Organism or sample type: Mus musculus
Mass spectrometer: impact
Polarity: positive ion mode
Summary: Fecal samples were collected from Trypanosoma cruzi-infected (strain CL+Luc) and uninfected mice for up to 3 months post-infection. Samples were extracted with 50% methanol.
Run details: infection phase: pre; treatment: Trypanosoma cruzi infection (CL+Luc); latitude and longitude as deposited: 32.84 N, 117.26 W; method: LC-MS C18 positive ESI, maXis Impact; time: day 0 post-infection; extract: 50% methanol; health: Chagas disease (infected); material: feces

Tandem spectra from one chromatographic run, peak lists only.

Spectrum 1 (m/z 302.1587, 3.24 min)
mass/charge	159.097	132.086	196.175	170.065	130.071	144.087	160.100	114.061	84.087	142.071
Abund	100	33	21	15	12	8	8	7	7	7

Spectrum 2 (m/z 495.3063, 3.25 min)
mass/charge	495.300	466.273	478.273	155.124	467.277	421.216	452.258	225.096	112.118	350.180
Abund	100	27	12	11	10	10	10	7	7	5

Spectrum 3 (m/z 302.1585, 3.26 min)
mass/charge	159.097	132.086	170.065	130.070	196.174	160.101	142.071	144.086	114.061	116.077
Abund	100	33	17	13	12	10	8	8	8	7

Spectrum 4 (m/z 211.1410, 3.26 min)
mass/charge	133.106	105.076	109.071	91.061	151.118	81.076	93.076	147.122	155.074	131.090
Abund	100	51	49	38	33	21	20	20	19	13

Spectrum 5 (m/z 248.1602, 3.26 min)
mass/charge	225.096	155.123	112.118	226.100	210.072	84.087	91.061	107.055	113.077	131.055
Abund	100	60	22	16	14	12	12	11	10	9

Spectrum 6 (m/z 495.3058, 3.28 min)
mass/charge	495.299	466.273	478.273	421.215	155.123	467.276	452.256	225.096	112.118	350.179
Abund	100	29	12	12	11	10	9	8	8	5

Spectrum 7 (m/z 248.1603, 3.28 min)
mass/charge	225.095	155.124	112.118	107.055	226.099	210.072	131.055	84.088	113.076	120.063
Abund	100	55	26	19	15	15	14	13	11	9

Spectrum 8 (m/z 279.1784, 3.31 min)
mass/charge	86.103	120.086	191.076	163.083	166.092	103.061	121.090	69.077	107.055	201.096
Abund	100	60	37	12	10	6	6	5	5	5

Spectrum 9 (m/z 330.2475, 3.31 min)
mass/charge	171.154	72.088	231.175	86.102	268.100	110.077	132.108	84.087	199.149	120.086
Abund	100	74	20	17	14	12	11	9	9	9

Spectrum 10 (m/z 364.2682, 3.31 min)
mass/charge	128.113	364.263	206.123	127.129	107.055	347.235	72.088	198.202	199.186	220.137
Abund	100	23	21	19	14	13	11	11	11	10

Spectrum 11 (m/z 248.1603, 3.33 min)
mass/charge	225.096	155.124	112.118	84.087	210.073	107.055	226.098	113.077	131.055	91.060
Abund	100	61	24	19	18	17	16	15	12	12

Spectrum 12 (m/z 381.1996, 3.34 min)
mass/charge	271.175	243.180	110.077	317.178	245.194	289.184	119.091	299.169	120.087	225.168
Abund	100	66	60	58	39	37	34	30	30	25

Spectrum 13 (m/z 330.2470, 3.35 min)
mass/charge	173.134	86.103	271.206	72.088	110.077	171.154	84.088	121.071	136.080	107.054
Abund	100	42	31	25	20	17	15	15	14	12

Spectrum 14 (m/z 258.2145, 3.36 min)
mass/charge	240.201	222.190	258.211	241.204	95.092	223.194	81.077	70.072	147.122	107.092
Abund	100	42	36	12	7	6	5	4	2	2

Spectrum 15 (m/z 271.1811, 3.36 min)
mass/charge	107.055	155.124	150.073	191.076	112.118	84.088	165.096	135.050	163.081	121.071
Abund	100	51	48	41	37	19	18	16	15	14

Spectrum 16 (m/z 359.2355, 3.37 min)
mass/charge	86.103	212.097	166.092	141.108	187.113	183.119	155.123	229.123	200.145	120.087
Abund	100	76	72	61	54	51	49	49	45	32

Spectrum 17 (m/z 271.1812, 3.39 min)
mass/charge	107.055	155.124	150.073	112.118	191.076	84.088	163.081	165.096	135.050	206.124
Abund	100	50	49	39	36	23	20	19	14	11

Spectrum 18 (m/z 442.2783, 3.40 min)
mass/charge	206.123	147.049	294.221	277.196	440.257	423.233	207.126	223.148	295.227	107.056
Abund	100	72	52	33	29	14	13	10	9	8

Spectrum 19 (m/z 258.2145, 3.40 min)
mass/charge	240.201	258.211	222.190	241.203	81.077	223.193	95.092	120.089	110.076	70.073
Abund	100	46	40	9	7	6	6	5	4	4

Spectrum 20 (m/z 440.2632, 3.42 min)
mass/charge	206.122	294.222	147.050	277.195	276.212	205.138	207.126	425.246	440.258	223.149
Abund	100	31	30	27	14	13	12	10	9	8

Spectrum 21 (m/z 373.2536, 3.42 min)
mass/charge	86.103	242.155	197.133	243.139	132.107	131.124	196.150	315.175	84.052	84.087
Abund	100	94	64	50	40	31	29	26	24	23

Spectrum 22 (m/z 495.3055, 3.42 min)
mass/charge	495.299	493.283	466.273	265.093	155.124	478.273	421.215	112.118	467.275	225.096
Abund	100	33	22	19	15	14	10	9	9	7

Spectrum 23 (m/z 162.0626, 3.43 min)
mass/charge	162.060	116.055	144.050	89.045	120.049	134.066	92.058	117.060	94.068	105.051
Abund	100	48	20	17	6	5	3	2	2	2

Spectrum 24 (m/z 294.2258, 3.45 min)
mass/charge	206.122	181.102	163.092	107.055	277.196	207.126	149.065	134.102	72.088	120.087
Abund	100	71	39	35	13	11	9	7	7	7

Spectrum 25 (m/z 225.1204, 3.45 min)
mass/charge	107.055	163.064	119.091	108.058	137.101	162.061	91.060	145.053	117.075	109.108
Abund	100	84	60	50	46	36	23	17	16	16

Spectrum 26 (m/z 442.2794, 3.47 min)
mass/charge	206.123	442.273	205.139	277.196	207.126	107.055	276.211	294.222	425.247	220.138
Abund	100	25	18	16	14	13	12	10	8	7

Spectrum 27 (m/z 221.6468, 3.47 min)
mass/charge	107.055	162.060	206.123	144.051	134.066	163.064	108.058	116.056	148.044	121.071
Abund	100	78	19	12	9	7	7	6	5	4

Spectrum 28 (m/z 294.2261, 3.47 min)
mass/charge	206.123	181.102	163.092	107.054	120.087	110.077	207.126	84.088	277.193	182.107
Abund	100	84	43	37	15	13	12	10	9	8

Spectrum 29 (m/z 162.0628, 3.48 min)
mass/charge	162.060	116.055	89.046	144.050	134.065	120.050	92.056	117.058	90.051	145.053
Abund	100	57	21	19	6	6	5	4	2	2

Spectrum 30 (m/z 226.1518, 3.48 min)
mass/charge	109.107	81.077	123.122	67.062	110.111	167.075	107.092	105.075	93.076	133.106
Abund	100	21	18	9	7	6	6	5	4	3

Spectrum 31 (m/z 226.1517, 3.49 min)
mass/charge	109.107	81.077	123.123	67.061	107.090	110.111	79.060	109.070	124.082	112.083
Abund	100	29	17	11	7	6	6	4	4	3

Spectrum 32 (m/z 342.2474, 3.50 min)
mass/charge	86.103	185.170	183.154	229.160	70.073	72.087	245.188	134.102	120.086	110.075
Abund	100	59	46	32	27	21	16	11	10	8

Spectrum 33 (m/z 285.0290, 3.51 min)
mass/charge	156.017	108.050	92.056	110.067	130.022	157.020	120.061	109.054	152.023	132.019
Abund	100	90	65	10	10	7	6	5	4	4

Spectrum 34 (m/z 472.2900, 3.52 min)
mass/charge	236.133	206.123	472.284	137.065	235.149	277.196	455.257	237.136	307.207	205.139
Abund	100	97	67	24	19	18	18	17	17	16

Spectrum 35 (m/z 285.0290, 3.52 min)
mass/charge	156.017	108.051	92.056	130.022	152.022	110.066	109.053	157.020	132.018	120.062
Abund	100	100	68	12	10	10	6	6	5	5

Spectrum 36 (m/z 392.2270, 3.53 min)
mass/charge	199.149	98.103	171.154	319.176	120.087	86.103	155.124	200.151	181.139	227.144
Abund	100	73	39	23	23	22	17	8	7	7

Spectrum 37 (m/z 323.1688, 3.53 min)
mass/charge	164.076	136.081	124.081	182.086	165.080	96.087	137.084
Abund	100	34	25	16	8	3	3

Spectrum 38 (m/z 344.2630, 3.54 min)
mass/charge	86.103	229.160	70.072	185.172	110.078	298.076	237.138	186.116	137.101	85.033
Abund	100	75	42	37	31	29	23	23	18	17

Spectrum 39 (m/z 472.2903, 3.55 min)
mass/charge	206.123	236.133	472.283	137.065	235.148	307.206	237.136	205.138	277.196	455.258
Abund	100	100	61	26	19	17	16	16	16	16

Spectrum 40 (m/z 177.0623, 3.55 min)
mass/charge	89.045	117.040	134.042	149.065	145.034	106.047	105.040	78.054	177.060	135.048
Abund	100	71	63	45	43	19	15	14	14	8

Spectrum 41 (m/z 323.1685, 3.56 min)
mass/charge	164.076	136.081	124.081	182.086	165.079	145.034	177.061	125.083	137.085	96.087
Abund	100	44	27	17	10	5	5	4	4	3

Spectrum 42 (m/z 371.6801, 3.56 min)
mass/charge	110.077	217.139	120.087	153.071	245.134	86.102	116.077	70.073	121.049	288.207
Abund	100	99	63	59	41	34	30	25	19	18

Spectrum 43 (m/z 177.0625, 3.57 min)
mass/charge	89.045	117.039	134.042	149.065	145.034	106.048	78.053	105.041	90.048	91.059
Abund	100	60	39	32	31	21	18	10	8	7

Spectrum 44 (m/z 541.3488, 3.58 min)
mass/charge	541.341	206.122	171.154	100.082	277.195	393.289	425.246	205.138	375.278	539.267
Abund	100	35	34	30	19	9	8	5	5	5

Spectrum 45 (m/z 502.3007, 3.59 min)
mass/charge	236.133	502.294	137.065	307.206	237.137	306.221	324.232	235.149	485.267	253.160
Abund	100	48	19	19	16	15	15	14	10	8

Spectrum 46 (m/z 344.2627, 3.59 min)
mass/charge	86.103	185.171	239.132	72.088	95.092	85.035	245.191	137.102	183.154	165.097
Abund	100	55	45	36	34	24	21	18	18	18

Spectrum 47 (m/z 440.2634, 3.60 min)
mass/charge	147.049	206.122	204.107	294.222	277.195	440.257	203.123	148.053	207.125	107.055
Abund	100	84	47	34	30	18	11	10	10	9

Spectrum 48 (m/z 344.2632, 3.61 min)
mass/charge	239.132	95.092	85.035	86.103	185.170	137.102	165.097	109.107	144.108	72.088
Abund	100	86	66	61	40	40	35	24	24	21

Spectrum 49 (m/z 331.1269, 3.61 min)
mass/charge	149.065	152.076	123.049	161.065	170.087	295.100	259.119	121.070	150.069	165.061
Abund	100	64	40	39	27	10	9	9	9	8

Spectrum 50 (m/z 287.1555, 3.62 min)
mass/charge	215.131	108.050	156.017	92.056	158.065	145.107	137.064	107.055	130.072	105.073
Abund	100	22	20	20	10	8	8	8	7	7

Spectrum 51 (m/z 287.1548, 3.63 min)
mass/charge	215.130	108.051	92.055	156.016	158.064	216.131	130.070	110.077	243.154	285.165
Abund	100	20	15	14	13	8	7	7	6	5

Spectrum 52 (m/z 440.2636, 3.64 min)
mass/charge	147.049	206.123	204.107	323.095	292.207	294.222	277.195	201.059	275.181	207.127
Abund	100	71	55	25	25	22	18	17	13	11

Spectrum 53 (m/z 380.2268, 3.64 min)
mass/charge	187.150	120.086	86.104	142.128	188.153	221.133	110.078	143.124	101.077	166.091
Abund	100	41	20	14	13	11	11	10	8	8

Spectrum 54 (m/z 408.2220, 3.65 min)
mass/charge	120.086	215.143	86.104	202.113	166.091	197.134	110.075	102.062	129.109	84.052
Abund	100	83	70	44	43	37	19	16	15	15

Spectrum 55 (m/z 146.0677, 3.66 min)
mass/charge	91.061	118.071	117.063	92.065	89.046	119.072	90.053	146.067	65.044
Abund	100	69	62	6	5	4	4	3	2

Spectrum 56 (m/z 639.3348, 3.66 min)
mass/charge	263.144	313.180	236.118	331.192	116.077	295.170	341.175	323.164	218.107	349.201
Abund	100	53	47	47	37	36	32	31	29	28

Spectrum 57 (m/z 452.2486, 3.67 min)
mass/charge	146.087	100.082	259.171	120.085	86.103	156.074	147.090	213.164	241.161	347.129
Abund	100	27	16	9	9	8	7	7	5	5

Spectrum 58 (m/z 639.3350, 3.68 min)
mass/charge	236.118	263.144	349.201	313.180	377.196	331.191	116.076	295.170	218.107	120.087
Abund	100	80	53	37	36	31	29	25	23	22

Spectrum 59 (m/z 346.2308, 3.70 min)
mass/charge	241.148	85.035	346.227	139.118	144.107	97.108	242.152	157.128	111.123	121.107
Abund	100	76	67	44	15	13	11	10	8	5

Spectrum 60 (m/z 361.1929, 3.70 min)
mass/charge	289.166	290.170	120.087	86.103	110.078	291.171	137.064	131.092	107.091	136.083
Abund	100	10	6	5	4	4	4	4	3	3

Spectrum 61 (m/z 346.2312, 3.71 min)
mass/charge	241.148	85.035	139.117	144.107	97.107	157.129	242.152	111.123	95.092	86.103
Abund	100	88	46	19	14	11	10	9	7	5

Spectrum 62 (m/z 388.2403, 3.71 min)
mass/charge	386.189	182.055	194.054	137.137	344.246	120.086	388.236	85.035	368.180	290.148
Abund	100	75	74	61	48	27	25	25	20	18

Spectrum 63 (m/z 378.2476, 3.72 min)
mass/charge	120.087	86.103	185.170	217.141	187.149	166.092	172.122	72.088	126.029	176.113
Abund	100	99	80	32	28	24	21	20	19	19

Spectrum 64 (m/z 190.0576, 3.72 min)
mass/charge	144.050	162.060	116.055	145.053	163.063	89.046	117.059	190.055
Abund	100	91	58	7	6	6	4	2

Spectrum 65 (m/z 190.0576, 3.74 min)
mass/charge	144.050	162.060	116.055	89.044	145.053	163.063	117.058
Abund	100	83	69	9	7	6	5

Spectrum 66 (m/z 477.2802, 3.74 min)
mass/charge	187.149	120.086	263.144	215.144	116.076	354.232	188.152	193.128	147.123	126.028
Abund	100	38	34	31	30	16	12	8	6	6

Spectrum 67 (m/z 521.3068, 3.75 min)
mass/charge	118.092	231.175	263.144	116.076	120.086	211.148	259.169	229.160	239.142	232.179
Abund	100	95	58	56	49	45	37	24	19	17

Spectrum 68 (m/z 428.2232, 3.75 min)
mass/charge	216.128	273.128	110.077	245.132	217.135	120.087	86.102	159.071	425.219	426.221
Abund	100	49	48	27	26	25	24	21	19	18

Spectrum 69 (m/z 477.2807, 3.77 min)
mass/charge	187.149	120.087	116.076	263.143	215.144	188.152	86.103	354.232	142.128	121.089
Abund	100	39	32	28	27	11	8	6	5	4

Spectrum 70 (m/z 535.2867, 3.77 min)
mass/charge	245.154	263.144	132.071	116.077	120.086	273.149	225.164	253.159	86.103	246.158
Abund	100	69	63	52	44	39	38	23	15	15

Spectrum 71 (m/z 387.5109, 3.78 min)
mass/charge	180.107	124.081	110.077	181.109	120.087	303.174	288.067	217.140	260.072	227.123
Abund	100	18	17	13	12	8	6	6	5	4

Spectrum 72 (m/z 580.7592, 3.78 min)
mass/charge	110.077	176.097	289.181	263.145	317.175	120.087	217.138	116.077	245.133	288.069
Abund	100	89	58	32	30	24	20	20	19	17

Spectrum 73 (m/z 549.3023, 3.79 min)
mass/charge	146.087	259.169	263.143	287.165	116.077	120.087	239.180	100.082	260.173	264.147
Abund	100	66	47	35	34	24	21	14	11	8

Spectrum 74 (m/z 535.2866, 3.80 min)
mass/charge	245.154	263.143	116.077	132.071	120.087	225.165	273.148	253.159	86.103	243.174
Abund	100	80	58	57	51	42	36	23	19	16

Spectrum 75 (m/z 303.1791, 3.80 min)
mass/charge	180.107	124.080	163.118	145.107	107.056	191.113	121.095	138.098	131.092	120.086
Abund	100	24	16	15	14	12	11	11	11	10

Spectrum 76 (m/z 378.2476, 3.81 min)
mass/charge	120.087	86.103	185.170	149.065	72.088	279.175	166.093	121.090	153.059	172.122
Abund	100	67	56	33	31	19	15	13	11	11

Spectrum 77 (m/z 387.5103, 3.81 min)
mass/charge	180.107	110.077	120.086	144.087	124.081	181.110	217.137	86.103	385.223	260.071
Abund	100	27	20	15	15	11	8	8	7	6

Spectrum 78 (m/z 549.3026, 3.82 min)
mass/charge	146.087	259.170	263.144	287.165	116.076	120.087	100.082	239.180	260.173	147.090
Abund	100	72	43	31	30	21	14	14	9	8

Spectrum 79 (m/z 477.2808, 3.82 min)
mass/charge	187.150	120.086	215.144	116.076	263.144	130.055	188.152	86.103	180.107	264.148
Abund	100	44	29	27	26	22	10	9	7	5

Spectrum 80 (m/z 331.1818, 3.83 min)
mass/charge	259.156	331.177	260.158	269.197	171.123	201.117	110.076	287.205	147.122	145.108
Abund	100	92	13	6	3	3	3	3	3	2

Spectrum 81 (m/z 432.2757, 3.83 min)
mass/charge	136.082	86.103	187.114	279.101	147.119	159.099	215.109	378.171	199.186	251.109
Abund	100	65	47	46	37	32	31	31	27	24

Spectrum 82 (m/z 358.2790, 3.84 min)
mass/charge	86.103	199.186	151.117	109.106	120.088	105.076	179.115	85.035	253.146	133.107
Abund	100	39	24	19	16	15	14	13	12	12

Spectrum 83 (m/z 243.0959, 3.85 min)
mass/charge	172.092	198.071	216.082	243.092	170.077	145.081	200.086	130.071	173.095	199.074
Abund	100	80	65	54	26	21	12	11	8	7

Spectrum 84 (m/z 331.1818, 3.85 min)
mass/charge	259.156	260.159	269.195	287.206	241.200	251.183	131.091	159.121	211.154	105.074
Abund	100	10	8	6	5	5	4	4	3	3

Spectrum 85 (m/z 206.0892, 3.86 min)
mass/charge	146.066	128.054	132.051	147.069	118.070	162.060	158.148	133.055	144.050
Abund	100	28	11	10	6	3	2	2	2

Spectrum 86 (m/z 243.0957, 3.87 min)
mass/charge	172.092	198.071	216.082	243.093	170.076	145.082	200.087	173.096	130.070	103.060
Abund	100	90	67	56	22	20	13	12	10	8

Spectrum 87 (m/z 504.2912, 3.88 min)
mass/charge	504.284	416.269	148.009	238.079	462.274	444.170	458.277	417.274	263.144	401.257
Abund	100	58	49	47	35	23	22	20	18	18

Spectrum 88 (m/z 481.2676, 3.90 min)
mass/charge	481.261	356.247	126.027	85.035	231.163	148.081	357.250	302.147	269.178	149.139
Abund	100	90	49	33	29	24	22	19	17	15

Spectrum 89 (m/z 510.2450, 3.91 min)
mass/charge	357.228	273.172	260.061	331.211	215.131	376.143	434.186	286.075	188.039	318.101
Abund	100	53	39	33	33	33	26	22	22	22

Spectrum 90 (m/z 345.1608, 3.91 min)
mass/charge	273.135	327.101	309.091	274.140	147.122	299.106	159.098	166.092	287.150	110.077
Abund	100	13	10	10	9	9	8	8	8	6

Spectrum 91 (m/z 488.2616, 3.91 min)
mass/charge	238.079	206.122	86.103	166.056	180.037	152.043	339.231	108.018	243.139	215.145
Abund	100	48	31	30	27	27	21	19	18	17

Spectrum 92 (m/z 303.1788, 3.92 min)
mass/charge	144.143	180.107	257.132	147.123	133.107	192.108	145.107	121.109	120.088	159.123
Abund	100	54	25	22	22	20	18	17	16	16

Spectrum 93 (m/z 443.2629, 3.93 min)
mass/charge	206.122	295.206	278.179	130.128	107.055	207.126	277.195	296.210	279.182	149.065
Abund	100	41	24	24	16	14	11	9	5	4

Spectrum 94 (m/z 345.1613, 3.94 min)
mass/charge	273.135	327.101	137.139	309.093	147.124	299.104	107.091	166.090	95.092	287.152
Abund	100	28	25	21	19	16	14	12	12	12

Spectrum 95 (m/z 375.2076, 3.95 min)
mass/charge	303.182	304.185	273.185	268.101	297.079	150.059	131.091	305.186
Abund	100	13	4	4	4	3	2	2

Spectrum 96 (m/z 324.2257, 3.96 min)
mass/charge	133.107	105.076	131.091	147.123	149.102	86.103	175.117	91.061	132.106	119.091
Abund	100	55	49	39	35	35	29	28	21	19

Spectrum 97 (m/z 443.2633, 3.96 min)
mass/charge	206.122	295.206	130.128	278.179	107.055	207.125	277.196	296.209	443.259	279.183
Abund	100	35	24	22	17	13	8	6	6	5

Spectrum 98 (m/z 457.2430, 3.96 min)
mass/charge	206.122	309.185	126.097	144.107	229.159	292.159	107.055	291.175	143.123	207.126
Abund	100	46	32	30	27	20	17	16	13	13

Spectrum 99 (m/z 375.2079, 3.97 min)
mass/charge	303.182	304.186	305.187	210.131	317.200	245.141	86.103
Abund	100	15	3	3	3	2	2

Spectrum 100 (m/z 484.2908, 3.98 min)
mass/charge	206.122	318.222	336.232	277.195	207.126	319.212	337.235	171.154	107.055	484.296
Abund	100	46	42	19	15	14	10	8	8	6
